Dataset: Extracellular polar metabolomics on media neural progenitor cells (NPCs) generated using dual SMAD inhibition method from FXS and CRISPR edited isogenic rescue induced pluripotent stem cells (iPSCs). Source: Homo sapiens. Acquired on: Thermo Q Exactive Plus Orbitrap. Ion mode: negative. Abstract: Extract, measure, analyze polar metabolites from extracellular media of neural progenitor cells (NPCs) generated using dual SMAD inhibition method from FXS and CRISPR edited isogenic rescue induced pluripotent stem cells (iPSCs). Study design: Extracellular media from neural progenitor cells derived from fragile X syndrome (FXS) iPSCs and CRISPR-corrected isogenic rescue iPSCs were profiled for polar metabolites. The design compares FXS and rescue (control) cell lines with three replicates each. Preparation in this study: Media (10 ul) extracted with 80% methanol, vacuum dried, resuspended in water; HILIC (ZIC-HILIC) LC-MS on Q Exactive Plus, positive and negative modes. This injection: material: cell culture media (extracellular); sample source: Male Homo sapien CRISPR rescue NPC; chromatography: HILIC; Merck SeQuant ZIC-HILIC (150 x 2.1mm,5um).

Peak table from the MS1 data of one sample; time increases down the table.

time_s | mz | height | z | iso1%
292 | 197.092 | 7.0e4 | - | -
292 | 360.019 | 6.6e4 | - | -
292 | 243.087 | 6.3e4 | - | -
292 | 149.082 | 6.0e4 | - | -
292 | 375.160 | 9.0e4 | 1 | 23
293 | 101.023 | 6.8e5 | - | -
293 | 164.082 | 2.0e5 | - | -
293 | 230.104 | 1.6e5 | - | -
293 | 164.057 | 1.3e5 | - | -
293 | 126.018 | 1.3e5 | - | -
293 | 149.035 | 1.1e5 | - | -
293 | 187.081 | 1.0e5 | - | -
293 | 178.072 | 9.1e4 | - | -
293 | 106.048 | 8.2e4 | - | -
293 | 189.041 | 8.0e4 | - | -
293 | 216.052 | 7.9e4 | - | -
293 | 72.008 | 7.9e4 | - | -
293 | 135.038 | 7.8e4 | - | -
293 | 245.078 | 7.7e4 | - | -
293 | 244.120 | 7.0e4 | - | -
293 | 207.088 | 6.7e4 | - | -
293 | 234.099 | 5.6e4 | - | -
294 | 190.073 | 3.5e5 | - | -
294 | 158.046 | 3.2e5 | - | -
294 | 94.003 | 3.1e5 | - | -
294 | 200.057 | 2.1e5 | - | -
294 | 178.061 | 1.9e5 | - | -
294 | 115.014 | 1.8e5 | - | -
294 | 416.015 | 1.8e5 | 1 | 22
294 | 155.035 | 1.7e5 | - | -
294 | 177.041 | 1.6e5 | - | -
294 | 104.024 | 1.5e5 | - | -
294 | 205.072 | 1.5e5 | - | -
294 | 203.057 | 1.4e5 | - | -
294 | 172.070 | 1.4e5 | - | -
294 | 151.061 | 1.3e5 | - | -
294 | 98.035 | 1.3e5 | - | -
294 | 137.046 | 1.3e5 | - | -
294 | 170.046 | 1.2e5 | - | -
294 | 185.046 | 1.2e5 | - | -
294 | 136.014 | 1.0e5 | - | -
294 | 201.089 | 1.0e5 | - | -
294 | 398.004 | 1.0e5 | - | -
294 | 141.029 | 9.9e4 | - | -
294 | 149.054 | 9.7e4 | - | -
294 | 165.041 | 9.7e4 | - | -
294 | 218.068 | 9.5e4 | - | -
294 | 197.083 | 9.4e4 | - | -
294 | 190.061 | 9.1e4 | - | -
294 | 144.019 | 9.0e4 | - | -
294 | 158.054 | 8.8e4 | - | -
294 | 180.077 | 8.8e4 | - | -
294 | 137.071 | 8.8e4 | - | -
294 | 187.073 | 8.6e4 | - | -
294 | 147.055 | 8.2e4 | - | -
294 | 123.030 | 8.2e4 | - | -
294 | 126.030 | 7.4e4 | - | -
294 | 165.067 | 7.1e4 | - | -
294 | 149.071 | 7.0e4 | - | -
294 | 206.068 | 6.6e4 | - | -
294 | 150.055 | 6.5e4 | - | -
294 | 153.066 | 6.3e4 | - | -
294 | 160.070 | 6.2e4 | - | -
294 | 92.013 | 6.0e4 | - | -
296 | 147.030 | 2.2e5 | - | -
296 | 227.105 | 1.6e5 | - | -
296 | 142.040 | 1.4e5 | - | -
296 | 213.078 | 1.4e5 | - | -
296 | 172.051 | 1.2e5 | - | -
296 | 215.093 | 1.1e5 | - | -
296 | 117.045 | 1.1e5 | - | -
296 | 187.098 | 9.8e4 | - | -
296 | 212.057 | 9.6e4 | - | -
296 | 181.051 | 9.1e4 | - | -
296 | 215.056 | 8.3e4 | - | -
296 | 296.127 | 8.1e4 | - | -
296 | 192.077 | 7.5e4 | - | -
296 | 170.071 | 7.3e4 | - | -
296 | 186.041 | 7.2e4 | - | -
296 | 220.083 | 7.1e4 | - | -
296 | 214.109 | 6.4e4 | - | -
299 | 267.066 | 4.8e5 | - | -
299 | 94.982 | 1.2e5 | - | -
299 | 260.071 | 1.1e5 | - | -
299 | 94.976 | 1.1e5 | - | -
299 | 117.927 | 6.8e4 | - | -
300 | 139.006 | 2.4e5 | - | -
300 | 220.101 | 7.6e4 | - | -
300 | 137.986 | 7.0e4 | - | -
300 | 139.039 | 6.8e4 | - | -
300 | 82.953 | 6.6e4 | - | -
300 | 466.106 | 6.0e4 | - | -
300 | 263.106 | 5.8e4 | - | -
300 | 94.950 | 5.3e4 | - | -
302 | 310.902 | 4.3e5 | - | -
302 | 251.107 | 3.6e5 | 1 | 8
302 | 172.097 | 2.6e5 | - | -
302 | 94.976 | 1.4e5 | - | -
302 | 127.039 | 9.0e4 | - | -
302 | 235.953 | 7.6e4 | - | -
302 | 364.889 | 6.4e4 | - | -
303 | 233.924 | 2.7e5 | 1 | 15
303 | 94.991 | 1.2e5 | - | -
303 | 288.909 | 9.5e4 | - | -
303 | 96.044 | 8.9e4 | - | -
303 | 178.072 | 7.9e4 | - | -
303 | 322.092 | 6.8e4 | - | -
303 | 280.095 | 5.6e4 | - | -
303 | 343.063 | 5.5e4 | - | -
304 | 174.954 | 5.3e5 | - | -
304 | 89.019 | 3.8e5 | - | -
304 | 155.946 | 3.4e5 | - | -
304 | 234.921 | 1.9e5 | - | -
304 | 158.958 | 1.8e5 | - | -
304 | 370.869 | 1.4e5 | - | -
304 | 117.045 | 9.8e4 | - | -
304 | 172.070 | 9.2e4 | - | -
304 | 218.068 | 9.1e4 | - | -
304 | 138.055 | 8.3e4 | - | -
304 | 170.081 | 7.1e4 | - | -
304 | 544.083 | 7.0e4 | - | -
306 | 170.996 | 5.7e5 | - | -
306 | 160.061 | 2.6e5 | - | -
306 | 194.939 | 2.4e5 | - | -
306 | 286.912 | 2.1e5 | - | -
306 | 210.931 | 1.6e5 | - | -
306 | 293.891 | 1.4e5 | - | -
306 | 150.041 | 1.2e5 | - | -
306 | 336.899 | 9.8e4 | 1 | 21
306 | 311.902 | 9.3e4 | - | -
306 | 348.953 | 7.6e4 | - | -
306 | 154.050 | 6.7e4 | - | -
307 | 124.039 | 4.8e5 | - | -
307 | 288.986 | 4.1e5 | - | -
307 | 97.028 | 4.0e5 | - | -
307 | 76.003 | 2.9e5 | - | -
307 | 269.979 | 2.3e5 | - | -
307 | 165.077 | 2.2e5 | - | -
307 | 406.903 | 2.1e5 | 1 | 35
307 | 203.057 | 1.7e5 | - | -
307 | 229.084 | 1.6e5 | - | -
307 | 147.030 | 1.6e5 | - | -
307 | 151.061 | 1.6e5 | - | -
307 | 252.074 | 1.5e5 | - | -
307 | 94.982 | 1.3e5 | - | -
307 | 188.093 | 1.2e5 | - | -
307 | 294.888 | 1.2e5 | - | -
307 | 215.093 | 1.1e5 | - | -
307 | 126.055 | 1.1e5 | - | -
307 | 264.100 | 1.1e5 | - | -
307 | 226.084 | 1.0e5 | - | -
307 | 248.150 | 9.8e4 | - | -
307 | 84.019 | 9.5e4 | - | -
307 | 94.040 | 9.0e4 | - | -
307 | 136.033 | 8.9e4 | - | -
307 | 93.044 | 8.8e4 | - | -
307 | 134.972 | 8.8e4 | - | -
307 | 231.100 | 8.5e4 | - | -
307 | 149.082 | 8.3e4 | - | -
307 | 270.111 | 7.3e4 | - | -
307 | 91.039 | 6.2e4 | - | -
307 | 236.056 | 6.2e4 | - | -
307 | 124.006 | 6.1e4 | - | -
307 | 186.041 | 5.7e4 | - | -
307 | 276.100 | 5.6e4 | - | -
309 | 94.003 | 2.5e5 | - | -
309 | 253.032 | 1.5e5 | - | -
309 | 174.961 | 1.3e5 | - | -
309 | 192.997 | 1.3e5 | - | -
309 | 287.990 | 1.2e5 | - | -
309 | 98.035 | 1.1e5 | - | -
309 | 271.975 | 9.9e4 | 1 | 13
309 | 366.963 | 9.5e4 | - | -
309 | 141.066 | 8.6e4 | - | -
309 | 425.036 | 8.6e4 | - | -
309 | 137.071 | 8.5e4 | - | -
309 | 272.973 | 7.5e4 | - | -
309 | 234.932 | 6.1e4 | - | -
309 | 248.581 | 5.9e4 | - | -
309 | 503.014 | 5.5e4 | 1 | 22
310 | 186.045 | 5.8e5 | - | -
310 | 221.012 | 4.7e5 | - | -
310 | 115.014 | 1.1e5 | - | -
310 | 162.022 | 9.8e4 | - | -
310 | 312.899 | 9.4e4 | - | -
310 | 138.055 | 6.2e4 | - | -
310 | 312.095 | 5.7e4 | - | -
312 | 129.018 | 1.9e5 | - | -
312 | 170.046 | 1.4e5 | - | -
312 | 105.018 | 1.1e5 | - | -
312 | 253.066 | 9.4e4 | - | -
312 | 136.990 | 9.0e4 | - | -
312 | 207.088 | 7.8e4 | - | -
312 | 174.041 | 6.5e4 | - | -
312 | 97.181 | 6.3e4 | - | -
312 | 106.048 | 6.3e4 | - | -
313 | 93.033 | 6.1e5 | - | -
313 | 304.053 | 5.0e5 | - | -
313 | 142.040 | 1.5e5 | - | -
313 | 115.029 | 1.2e5 | - | -
313 | 143.070 | 6.8e4 | - | -
313 | 283.164 | 1.6e5 | 1 | 14
314 | 89.031 | 1.3e5 | - | -
314 | 126.055 | 7.6e4 | - | -
314 | 117.054 | 6.3e4 | - | -
314 | 348.017 | 5.5e4 | - | -
316 | 130.081 | 2.4e5 | - | -
316 | 90.970 | 1.4e5 | - | -
316 | 162.030 | 9.1e4 | - | -
316 | 94.971 | 8.3e4 | - | -
316 | 215.056 | 6.0e4 | - | -
316 | 155.045 | 5.8e4 | - | -
316 | 391.908 | 1.4e5 | 1 | 27
316 | 315.928 | 5.7e4 | - | -
317 | 314.931 | 1.0e5 | 1 | 9
317 | 390.168 | 9.2e4 | - | -
317 | 295.920 | 6.1e4 | - | -
317 | 139.003 | 6.1e4 | - | -
317 | 96.968 | 6.1e4 | - | -
317 | 79.029 | 5.9e4 | - | -
319 | 235.953 | 6.5e5 | - | -
319 | 89.025 | 4.5e5 | - | -
319 | 567.012 | 1.2e5 | 1 | 30
319 | 89.036 | 1.1e5 | - | -
319 | 158.081 | 7.2e4 | - | -
319 | 299.066 | 6.6e4 | - | -
319 | 489.034 | 6.8e5 | 1 | 23
320 | 209.948 | 5.5e5 | - | -
320 | 322.069 | 4.1e5 | - | -
320 | 341.109 | 3.7e5 | - | -
320 | 131.083 | 1.6e5 | - | -
320 | 109.028 | 1.1e5 | - | -
320 | 338.043 | 1.0e5 | - | -
320 | 174.022 | 7.9e4 | - | -
320 | 419.043 | 9.3e4 | - | -
322 | 549.014 | 7.2e4 | - | -
323 | 133.051 | 6.2e5 | - | -
323 | 80.964 | 6.0e5 | - | -
323 | 140.045 | 1.1e5 | - | -
323 | 315.069 | 8.7e4 | - | -
323 | 144.066 | 8.2e4 | - | -
323 | 132.093 | 7.9e4 | - | -
323 | 136.039 | 7.5e4 | - | -
323 | 499.168 | 1.1e5 | - | -
323 | 530.240 | 9.6e4 | - | -
323 | 491.131 | 6.7e4 | - | -
324 | 237.056 | 3.6e5 | - | -
324 | 140.071 | 1.6e5 | - | -
324 | 140.985 | 1.2e5 | - | -
324 | 185.111 | 9.3e4 | - | -
324 | 111.044 | 8.4e4 | - | -
324 | 504.189 | 5.4e4 | - | -
324 | 514.149 | 5.4e4 | - | -
326 | 237.046 | 1.5e5 | - | -
326 | 337.017 | 9.2e4 | - | -
326 | 237.133 | 1.5e5 | - | -
327 | 96.984 | 2.0e5 | - | -
327 | 513.146 | 2.5e5 | - | -
329 | 93.970 | 2.5e5 | - | -
331 | 237.136 | 4.6e5 | - | -
331 | 136.005 | 4.1e5 | - | -
333 | 93.970 | 4.3e5 | - | -
333 | 241.086 | 2.6e5 | - | -
333 | 237.041 | 5.3e5 | - | -
333 | 237.144 | 2.3e5 | - | -
334 | 241.091 | 4.5e5 | - | -
334 | 81.950 | 4.0e5 | - | -
334 | 237.064 | 6.3e5 | - | -
334 | 237.140 | 5.9e5 | - | -
336 | 97.180 | 4.6e5 | - | -
336 | 475.521 | 2.0e5 | - | -
337 | 240.084 | 5.5e5 | - | -
337 | 251.070 | 3.5e5 | - | -
338 | 101.059 | 2.6e5 | - | -
338 | 118.798 | 2.3e5 | - | -
340 | 237.135 | 3.6e5 | - | -
340 | 499.168 | 2.1e5 | - | -
343 | 281.248 | 3.6e5 | - | -
344 | 128.039 | 2.8e5 | - | -
344 | 513.146 | 3.0e5 | - | -
344 | 251.070 | 2.3e5 | - | -
345 | 105.044 | 6.4e5 | - | -
345 | 133.051 | 6.1e5 | - | -
345 | 110.035 | 5.4e5 | - | -
345 | 149.046 | 5.3e5 | - | -
345 | 172.062 | 4.8e5 | - | -
345 | 448.180 | 4.6e5 | - | -
345 | 138.066 | 3.3e5 | - | -
345 | 164.071 | 2.6e5 | - | -
345 | 134.071 | 2.2e5 | - | -
347 | 237.118 | 4.5e5 | - | -
347 | 150.038 | 1.9e5 | - | -
347 | 237.136 | 1.6e5 | - | -
348 | 260.077 | 1.3e5 | - | -
348 | 137.023 | 1.1e5 | - | -
348 | 229.084 | 1.0e5 | - | -
350 | 133.051 | 5.0e5 | - | -
350 | 116.034 | 1.8e5 | - | -
350 | 266.089 | 1.4e5 | - | -
350 | 252.100 | 8.0e4 | - | -
350 | 94.971 | 5.6e4 | - | -
350 | 516.223 | 6.3e5 | 1 | 21
350 | 550.191 | 7.1e4 | - | -
351 | 94.976 | 1.9e5 | - | -
351 | 237.040 | 1.3e5 | - | -
351 | 116.049 | 1.1e5 | - | -
351 | 185.111 | 9.4e4 | - | -
351 | 95.012 | 8.7e4 | - | -
351 | 191.019 | 8.4e4 | - | -
351 | 436.105 | 6.6e4 | - | -
352 | 126.018 | 3.3e5 | - | -
352 | 434.110 | 2.8e5 | - | -
352 | 77.005 | 1.3e5 | - | -
352 | 92.974 | 8.5e4 | - | -
352 | 138.055 | 7.8e4 | - | -
352 | 158.060 | 7.2e4 | - | -
352 | 153.030 | 6.6e4 | - | -
354 | 170.046 | 1.2e5 | - | -
354 | 177.041 | 1.1e5 | - | -
354 | 188.093 | 1.1e5 | - | -
354 | 187.072 | 9.7e4 | - | -
354 | 757.253 | 8.8e4 | - | -
354 | 95.060 | 7.5e4 | - | -
354 | 215.056 | 7.2e4 | - | -
354 | 72.992 | 7.2e4 | - | -
354 | 94.950 | 6.7e4 | - | -
354 | 315.069 | 1.4e5 | - | -
354 | 549.014 | 8.2e4 | - | -
355 | 144.029 | 4.0e5 | - | -
355 | 108.977 | 2.5e5 | - | -
355 | 352.064 | 1.3e5 | - | -
355 | 372.146 | 8.3e4 | - | -
355 | 149.993 | 5.4e4 | - | -
356 | 419.043 | 1.3e5 | - | -
357 | 196.010 | 4.7e5 | - | -
357 | 176.001 | 3.5e5 | - | -
357 | 74.006 | 3.4e5 | - | -
357 | 139.006 | 1.5e5 | - | -
357 | 95.009 | 7.6e4 | - | -
357 | 579.208 | 4.1e5 | 1 | 24
357 | 514.149 | 7.2e4 | - | -
357 | 603.234 | 5.7e4 | - | -
358 | 146.045 | 2.4e5 | - | -
358 | 95.012 | 7.5e4 | - | -
358 | 302.001 | 9.7e4 | - | -
358 | 237.061 | 5.6e4 | - | -
360 | 93.008 | 6.3e5 | - | -
360 | 108.019 | 5.8e5 | - | -
360 | 162.066 | 5.8e5 | - | -
360 | 137.035 | 5.6e5 | - | -
360 | 189.077 | 5.4e5 | - | -
360 | 177.077 | 4.7e5 | - | -
360 | 146.035 | 4.7e5 | - | -
360 | 198.078 | 4.5e5 | - | -
360 | 146.071 | 4.5e5 | - | -
360 | 202.073 | 4.5e5 | - | -
360 | 160.051 | 4.5e5 | - | -
360 | 99.019 | 4.4e5 | - | -
360 | 187.062 | 4.3e5 | - | -
360 | 210.078 | 3.8e5 | - | -
360 | 116.024 | 3.8e5 | - | -
360 | 109.003 | 3.8e5 | - | -
360 | 158.046 | 3.8e5 | - | -
360 | 119.024 | 3.7e5 | - | -
360 | 190.073 | 3.6e5 | - | -
360 | 135.055 | 3.4e5 | - | -
360 | 94.003 | 3.3e5 | - | -
360 | 120.019 | 3.2e5 | - | -
360 | 135.030 | 3.2e5 | - | -
360 | 214.073 | 3.1e5 | - | -
360 | 201.077 | 3.0e5 | - | -
360 | 134.071 | 2.9e5 | - | -
360 | 152.045 | 2.8e5 | - | -
360 | 96.055 | 2.8e5 | - | -
360 | 150.030 | 2.8e5 | - | -
360 | 123.019 | 2.8e5 | - | -
360 | 114.018 | 2.7e5 | - | -
360 | 111.055 | 2.7e5 | - | -
360 | 108.055 | 2.7e5 | - | -
360 | 164.082 | 2.5e5 | - | -
360 | 97.039 | 2.5e5 | - | -
360 | 183.067 | 2.5e5 | - | -
360 | 135.066 | 2.5e5 | - | -
360 | 188.057 | 2.4e5 | - | -
360 | 165.077 | 2.4e5 | - | -
360 | 185.082 | 2.4e5 | - | -
360 | 158.071 | 2.3e5 | - | -
360 | 89.013 | 2.3e5 | - | -
360 | 191.057 | 2.3e5 | - | -
360 | 203.093 | 2.2e5 | - | -
360 | 193.072 | 2.2e5 | - | -
360 | 147.030 | 2.2e5 | - | -
360 | 228.089 | 2.2e5 | - | -
360 | 174.066 | 2.2e5 | - | -
360 | 178.061 | 2.2e5 | - | -
360 | 212.094 | 2.2e5 | - | -
360 | 211.073 | 2.1e5 | - | -
360 | 160.062 | 2.1e5 | - | -
360 | 176.057 | 2.1e5 | - | -
360 | 169.051 | 1.9e5 | - | -
